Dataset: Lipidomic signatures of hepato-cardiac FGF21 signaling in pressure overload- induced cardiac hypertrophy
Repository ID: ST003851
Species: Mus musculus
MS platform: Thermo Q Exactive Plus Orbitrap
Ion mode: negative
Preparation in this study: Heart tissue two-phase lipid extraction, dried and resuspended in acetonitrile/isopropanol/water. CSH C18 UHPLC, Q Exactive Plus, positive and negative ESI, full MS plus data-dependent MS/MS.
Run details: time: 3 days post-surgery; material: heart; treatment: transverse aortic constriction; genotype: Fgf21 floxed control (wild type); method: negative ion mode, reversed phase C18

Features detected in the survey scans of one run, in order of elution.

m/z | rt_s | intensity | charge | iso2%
227.9067 | 773 | 7.8e4 | - | -
161.9125 | 773 | 7.7e4 | - | -
268.9858 | 773 | 7.7e4 | - | -
230.9882 | 773 | 8.8e4 | - | -
339.0090 | 774 | 1.1e5 | - | -
244.8972 | 774 | 8.7e4 | - | -
183.9163 | 774 | 6.8e4 | - | -
217.8777 | 775 | 8.1e4 | - | -
367.0205 | 775 | 7.7e4 | - | -
340.9411 | 775 | 7.6e4 | - | -
243.8993 | 775 | 9.6e4 | - | -
806.5723 | 776 | 1.9e5 | 1 | -
329.0037 | 776 | 7.6e4 | - | -
373.0110 | 777 | 1.7e5 | - | -
417.0173 | 777 | 8.8e4 | - | -
200.1186 | 778 | 1.3e5 | - | -
300.9921 | 778 | 9.6e4 | - | -
883.4559 | 778 | 7.6e4 | - | -
224.9952 | 778 | 7.1e4 | - | -
471.0089 | 778 | 6.8e4 | - | -
623.0345 | 778 | 6.5e4 | - | -
247.0000 | 779 | 1.3e5 | - | -
1042.4153 | 779 | 7.0e4 | - | -
892.4875 | 779 | 1.9e5 | - | -
812.5827 | 779 | 9.3e4 | 1 | -
385.0113 | 779 | 7.6e4 | - | -
651.0285 | 779 | 7.4e4 | - | -
341.0045 | 780 | 1.6e5 | - | -
714.5459 | 780 | 1.1e5 | 2 | -
212.9974 | 780 | 9.1e4 | - | -
543.0467 | 780 | 8.6e4 | - | -
245.0043 | 780 | 8.2e4 | - | -
537.0182 | 780 | 7.4e4 | - | -
379.0207 | 780 | 7.0e4 | - | -
377.0051 | 780 | 6.7e4 | - | -
1490.1185 | 780 | 1.0e5 | 1 | -
217.0088 | 780 | 7.0e4 | - | -
336.9937 | 780 | 6.9e4 | - | -
591.0285 | 780 | 6.5e4 | - | -
753.5644 | 781 | 2.4e5 | - | -
812.5440 | 781 | 1.5e5 | 1 | -
283.0014 | 781 | 1.2e5 | - | -
467.0143 | 781 | 7.5e4 | - | -
563.0337 | 781 | 6.6e4 | - | -
597.0190 | 781 | 6.6e4 | - | -
487.0207 | 782 | 1.1e5 | - | -
320.9984 | 782 | 9.6e4 | - | -
760.5657 | 782 | 8.9e4 | - | -
820.6090 | 782 | 7.9e4 | - | -
297.1628 | 782 | 6.8e4 | - | -
890.6299 | 783 | 1.1e5 | 1 | -
583.0400 | 783 | 8.5e4 | - | -
230.9879 | 783 | 8.0e4 | - | -
331.0031 | 783 | 7.8e4 | - | -
377.0251 | 784 | 7.6e4 | - | -
1355.8426 | 785 | 2.6e5 | 1 | -
473.2831 | 785 | 1.7e5 | 1 | -
152.9958 | 785 | 9.1e4 | - | -
886.6400 | 785 | 6.7e4 | - | -
653.5484 | 786 | 2.5e5 | - | -
966.6356 | 786 | 2.5e5 | 1 | -
834.6358 | 786 | 2.3e5 | 1 | -
790.5771 | 786 | 2.2e5 | 1 | -
920.6410 | 786 | 1.7e5 | 1 | -
869.6490 | 786 | 1.4e5 | - | -
757.6270 | 786 | 1.3e5 | - | -
842.5930 | 786 | 1.2e5 | - | -
842.6289 | 786 | 7.0e4 | - | -
499.0411 | 786 | 6.9e4 | - | -
966.5753 | 787 | 2.8e5 | 1 | 16
931.6233 | 787 | 2.6e5 | 1 | -
826.6427 | 787 | 2.4e5 | - | -
807.6170 | 787 | 2.2e5 | 1 | -
757.6142 | 787 | 2.0e5 | 1 | -
626.5485 | 787 | 1.9e5 | 1 | -
965.5760 | 787 | 1.8e5 | - | -
791.5439 | 787 | 1.6e5 | - | -
766.5406 | 787 | 1.2e5 | 1 | -
677.5462 | 787 | 8.5e4 | - | -
597.0558 | 787 | 6.8e4 | - | -
411.0102 | 787 | 6.8e4 | - | -
774.5457 | 788 | 1.9e5 | 1 | -
919.5011 | 788 | 9.4e4 | - | -
870.4974 | 788 | 8.7e4 | - | -
194.9234 | 788 | 7.3e4 | - | -
804.5944 | 789 | 2.6e5 | 1 | -
790.5980 | 789 | 2.6e5 | 1 | -
754.5772 | 789 | 2.1e5 | - | -
834.5308 | 789 | 1.3e5 | 1 | -
253.0105 | 789 | 6.7e4 | - | -
230.9882 | 790 | 8.5e4 | - | -
911.6601 | 790 | 8.1e4 | - | -
277.0109 | 790 | 6.8e4 | - | -
219.0045 | 790 | 6.5e4 | - | -
790.5408 | 791 | 2.8e5 | - | -
878.5934 | 791 | 2.6e5 | - | -
850.5615 | 791 | 1.8e5 | 1 | -
868.6449 | 791 | 1.5e5 | - | -
854.5928 | 791 | 1.2e5 | - | -
245.0042 | 791 | 8.0e4 | - | -
597.0189 | 791 | 7.1e4 | - | -
846.6035 | 791 | 2.3e5 | 1 | -
513.0193 | 791 | 7.2e4 | - | -
869.6764 | 792 | 2.9e5 | 1 | -
681.5258 | 792 | 1.7e5 | - | -
908.6403 | 792 | 7.3e4 | - | -
565.0122 | 792 | 6.5e4 | - | -
816.6137 | 793 | 2.9e5 | - | -
689.5928 | 793 | 1.6e5 | - | -
927.5058 | 793 | 1.1e5 | - | -
1263.8316 | 794 | 3.2e5 | 1 | -
928.5190 | 794 | 1.8e5 | 1 | -
647.0532 | 794 | 9.3e4 | - | -
847.6558 | 794 | 8.5e4 | - | -
605.0264 | 794 | 7.9e4 | - | -
609.0386 | 794 | 7.5e4 | - | -
505.3332 | 794 | 7.2e4 | - | -
445.0322 | 794 | 6.8e4 | - | -
553.0129 | 794 | 6.8e4 | - | -
509.0442 | 794 | 6.7e4 | - | -
788.5458 | 794 | 6.6e4 | - | -
661.0318 | 794 | 6.6e4 | - | -
517.0312 | 794 | 6.5e4 | - | -
870.5640 | 795 | 2.7e5 | 1 | -
752.5619 | 795 | 2.5e5 | - | -
808.5859 | 795 | 2.1e5 | 1 | -
481.3328 | 795 | 1.8e5 | 1 | -
900.5091 | 795 | 1.4e5 | - | -
783.6297 | 795 | 1.2e5 | - | -
349.0137 | 795 | 9.4e4 | - | -
463.0229 | 795 | 9.1e4 | - | -
212.9972 | 795 | 8.3e4 | - | -
431.0163 | 795 | 8.2e4 | - | -
595.0398 | 795 | 8.1e4 | - | -
509.0244 | 795 | 7.6e4 | - | -
326.1882 | 795 | 7.4e4 | - | -
349.0300 | 795 | 7.2e4 | - | -
499.0211 | 795 | 7.1e4 | - | -
563.0163 | 795 | 7.0e4 | - | -
193.0861 | 795 | 6.8e4 | - | -
559.0223 | 795 | 6.8e4 | - | -
348.9936 | 795 | 6.7e4 | - | -
629.0253 | 795 | 6.5e4 | - | -
833.6318 | 795 | 1.0e5 | 1 | -
154.9914 | 795 | 9.3e4 | - | -
860.6505 | 795 | 8.8e4 | - | -
673.0513 | 795 | 8.8e4 | - | -
569.0244 | 795 | 8.7e4 | - | -
855.5958 | 795 | 8.5e4 | - | -
220.9838 | 795 | 8.0e4 | - | -
991.5918 | 795 | 7.7e4 | - | -
555.0294 | 795 | 7.0e4 | - | -
671.0358 | 795 | 6.9e4 | - | -
385.0316 | 795 | 6.5e4 | - | -
832.5876 | 796 | 2.5e5 | - | -
1178.7797 | 796 | 2.0e5 | 1 | -
633.5582 | 796 | 1.6e5 | 1 | -
957.6378 | 796 | 1.2e5 | 1 | -
992.5910 | 796 | 1.1e5 | 1 | -
156.8937 | 796 | 9.3e4 | - | -
1211.7520 | 796 | 9.0e4 | - | -
696.5076 | 796 | 8.4e4 | - | -
601.0310 | 796 | 8.1e4 | - | -
361.0115 | 796 | 7.7e4 | - | -
673.0313 | 796 | 6.8e4 | - | -
234.9833 | 796 | 6.5e4 | - | -
764.5515 | 797 | 1.9e5 | 1 | -
879.5970 | 797 | 1.6e5 | - | -
413.0259 | 797 | 9.1e4 | - | -
643.0412 | 797 | 7.8e4 | - | -
271.0013 | 797 | 7.5e4 | - | -
866.6290 | 797 | 7.3e4 | - | -
535.0221 | 797 | 6.8e4 | - | -
559.0414 | 797 | 6.8e4 | - | -
941.4774 | 797 | 6.6e4 | - | -
195.0066 | 797 | 6.4e4 | - | -
910.6563 | 798 | 3.1e5 | 1 | -
612.5578 | 798 | 2.2e5 | - | -
1152.7647 | 798 | 2.1e5 | 1 | -
255.0262 | 798 | 7.6e4 | - | -
187.9409 | 798 | 7.3e4 | - | -
485.0248 | 798 | 7.2e4 | - | -
868.6087 | 798 | 7.0e4 | - | -
675.0473 | 798 | 6.9e4 | - | -
673.5747 | 798 | 1.4e5 | - | -
1235.7515 | 798 | 1.2e5 | - | -
212.9973 | 798 | 8.1e4 | - | -
321.0183 | 798 | 7.8e4 | - | -
341.8581 | 798 | 7.6e4 | - | -
1212.7559 | 798 | 7.1e4 | - | -
732.5566 | 799 | 1.6e5 | 1 | -
198.8636 | 799 | 1.3e5 | - | -
161.9124 | 799 | 8.3e4 | - | -
804.6321 | 799 | 7.8e4 | - | -
202.8564 | 799 | 7.6e4 | - | -
201.8582 | 800 | 3.0e5 | - | -
774.5820 | 800 | 1.0e5 | - | -
215.8454 | 800 | 9.7e4 | - | -
851.4753 | 800 | 9.4e4 | - | -
802.4713 | 800 | 9.2e4 | 1 | -
